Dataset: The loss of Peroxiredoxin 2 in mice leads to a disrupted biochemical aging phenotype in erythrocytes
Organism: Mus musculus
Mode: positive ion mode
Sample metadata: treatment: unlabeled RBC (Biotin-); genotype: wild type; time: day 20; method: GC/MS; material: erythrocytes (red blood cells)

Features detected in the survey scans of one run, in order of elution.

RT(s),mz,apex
948,162.8,8.9e4
948,221.6,8.7e4
948,135.1,8.8e4
949,415.1,1.1e5
949,206.5,3.0e5
949,97.2,7.0e4
949,77.1,8.9e4
950,431.1,7.4e4
950,178.3,7.2e4
950,416.1,6.6e4
950,132.7,1.1e5
950,190.1,7.5e4
950,96.0,2.5e5
950,210.1,7.6e4
950,328.0,6.6e4
950,78.1,6.5e4
951,414.8,7.4e4
951,131.2,8.1e4
951,59.2,8.0e4
951,165.1,7.8e4
951,268.1,7.7e4
951,339.9,6.5e4
952,284.0,6.7e4
952,221.2,1.9e5
952,197.2,7.9e4
953,190.4,9.4e4
953,71.2,6.6e4
953,326.1,9.5e4
953,117.0,6.9e4
953,327.2,1.7e5
953,146.1,1.1e5
953,179.1,7.3e4
953,164.9,7.2e4
954,400.0,6.9e4
954,239.2,6.7e4
954,429.4,7.3e4
954,205.4,2.4e5
954,249.2,8.0e4
954,145.3,7.6e4
955,279.7,1.1e5
955,354.4,7.0e4
955,117.1,9.1e4
956,295.1,7.1e4
956,131.1,7.6e4
956,399.0,9.6e4
956,325.8,6.7e4
956,249.0,6.7e4
957,340.3,1.0e5
957,96.9,9.7e4
957,57.1,9.6e4
957,222.3,6.5e4
957,223.1,7.8e4
957,647.5,6.6e4
957,72.2,2.0e5
957,430.1,9.1e4
958,77.3,7.7e4
958,401.2,7.6e4
958,133.8,6.7e4
958,205.0,1.1e5
959,221.4,9.1e4
959,71.4,7.5e4
959,204.2,7.3e4
959,192.3,1.1e5
960,280.3,1.5e5
960,146.5,1.3e5
960,95.5,1.2e5
960,135.2,9.9e4
960,266.3,1.0e5
960,197.2,7.1e4
961,132.1,8.3e4
961,103.0,7.6e4
961,59.1,1.0e5
961,339.2,7.2e4
961,165.1,6.8e4
961,328.1,6.6e4
962,267.1,2.6e5
962,324.6,7.5e4
962,177.1,1.2e5
962,269.1,1.1e5
962,145.6,8.2e4
962,220.7,8.1e4
962,253.2,8.4e4
962,431.1,7.8e4
963,343.2,1.7e5
963,210.2,7.2e4
963,194.1,8.6e4
963,279.3,7.3e4
963,398.9,6.9e4
963,327.1,1.6e5
963,195.2,9.3e4
963,204.2,8.1e4
964,278.6,7.9e4
964,295.0,6.8e4
964,72.2,1.5e5
964,192.1,1.5e5
964,146.6,2.0e5
964,269.2,8.2e4
965,134.9,1.0e5
965,177.0,9.5e4
965,356.1,8.0e4
